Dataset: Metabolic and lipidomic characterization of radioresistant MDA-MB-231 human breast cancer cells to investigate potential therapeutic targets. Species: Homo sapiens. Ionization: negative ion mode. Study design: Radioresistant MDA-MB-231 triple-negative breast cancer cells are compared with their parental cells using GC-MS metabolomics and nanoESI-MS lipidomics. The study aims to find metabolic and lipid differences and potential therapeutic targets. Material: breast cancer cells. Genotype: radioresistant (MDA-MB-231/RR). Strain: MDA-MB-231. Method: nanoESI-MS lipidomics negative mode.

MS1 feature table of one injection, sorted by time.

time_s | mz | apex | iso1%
28 | 595.4 | 5.5e3 | -
28 | 1087.1 | 2.9e3 | -
28 | 576.6 | 2.9e3 | -
28 | 837.4 | 2.8e3 | -
28 | 550.0 | 4.5e3 | -
28 | 639.9 | 3.9e3 | -
28 | 1039.3 | 3.3e3 | -
28 | 805.0 | 3.0e3 | -
28 | 1095.0 | 2.9e3 | -
28 | 609.6 | 4.3e3 | -
28 | 618.0 | 3.6e3 | -
28 | 1064.5 | 3.5e3 | -
28 | 549.1 | 3.2e3 | -
28 | 759.9 | 6.4e3 | -
28 | 556.9 | 5.2e3 | -
28 | 632.1 | 4.2e3 | -
28 | 775.5 | 3.9e3 | -
28 | 633.5 | 3.1e3 | -
28 | 1060.5 | 3.0e3 | -
29 | 561.7 | 6.0e3 | -
29 | 863.6 | 4.5e3 | -
29 | 1040.8 | 3.5e3 | -
29 | 861.5 | 3.3e3 | 71
29 | 748.2 | 3.2e3 | -
29 | 570.2 | 2.8e3 | -
29 | 509.5 | 3.4e3 | -
29 | 745.6 | 3.2e3 | -
29 | 1038.7 | 3.2e3 | -
29 | 1063.8 | 3.1e3 | -
29 | 744.7 | 3.0e3 | -
29 | 1088.4 | 2.8e3 | -
29 | 642.4 | 2.8e3 | -
29 | 818.4 | 6.5e3 | -
29 | 595.2 | 6.4e3 | -
29 | 561.4 | 5.6e3 | -
29 | 598.3 | 3.4e3 | -
29 | 1074.5 | 2.8e3 | -
29 | 567.2 | 5.0e3 | -
29 | 762.3 | 4.3e3 | -
29 | 578.1 | 7.1e3 | -
29 | 615.4 | 6.3e3 | -
29 | 579.4 | 3.5e3 | -
29 | 642.0 | 2.9e3 | -
29 | 832.0 | 3.6e3 | -
29 | 1092.4 | 3.0e3 | 66
29 | 1060.6 | 2.9e3 | -
29 | 568.1 | 6.4e3 | -
29 | 666.2 | 6.2e3 | 58
29 | 588.3 | 5.3e3 | 57
29 | 616.9 | 4.2e3 | -
29 | 596.9 | 3.9e3 | -
29 | 836.4 | 3.8e3 | 52
29 | 557.2 | 4.7e3 | -
29 | 750.6 | 4.4e3 | -
29 | 809.9 | 4.2e3 | -
29 | 1065.5 | 4.0e3 | -
29 | 776.7 | 2.9e3 | -
29 | 1042.1 | 2.8e3 | -
30 | 591.9 | 5.5e3 | -
30 | 886.7 | 5.4e3 | -
30 | 818.6 | 4.9e3 | -
30 | 614.0 | 5.0e3 | -
30 | 598.0 | 3.9e3 | -
30 | 1039.3 | 3.4e3 | -
30 | 599.0 | 3.2e3 | -
30 | 721.6 | 3.2e3 | -
30 | 604.9 | 3.1e3 | -
30 | 634.0 | 3.0e3 | -
30 | 764.6 | 3.0e3 | -
30 | 575.4 | 2.9e3 | -
30 | 806.6 | 6.3e3 | -
30 | 834.4 | 4.6e3 | 53
30 | 600.1 | 4.5e3 | -
30 | 774.6 | 3.8e3 | -
30 | 1064.2 | 3.7e3 | -
30 | 1038.3 | 3.2e3 | -
30 | 641.6 | 3.1e3 | -
30 | 612.4 | 7.1e3 | -
30 | 789.9 | 5.1e3 | -
30 | 631.1 | 4.9e3 | -
30 | 718.4 | 4.5e3 | -
30 | 579.2 | 4.2e3 | -
30 | 580.7 | 4.1e3 | -
30 | 638.1 | 3.2e3 | -
30 | 864.6 | 3.1e3 | -
30 | 1096.9 | 2.8e3 | -
30 | 611.3 | 6.3e3 | -
30 | 719.6 | 4.9e3 | -
30 | 552.4 | 4.6e3 | -
30 | 569.2 | 3.8e3 | -
30 | 597.5 | 3.6e3 | -
30 | 766.8 | 2.8e3 | -
30 | 576.4 | 4.2e3 | -
30 | 538.6 | 3.5e3 | -
30 | 1040.6 | 3.1e3 | -
30 | 539.0 | 6.0e3 | -
30 | 607.7 | 4.4e3 | -
30 | 1065.0 | 2.8e3 | -
30 | 808.2 | 7.1e3 | -
30 | 595.2 | 6.7e3 | -
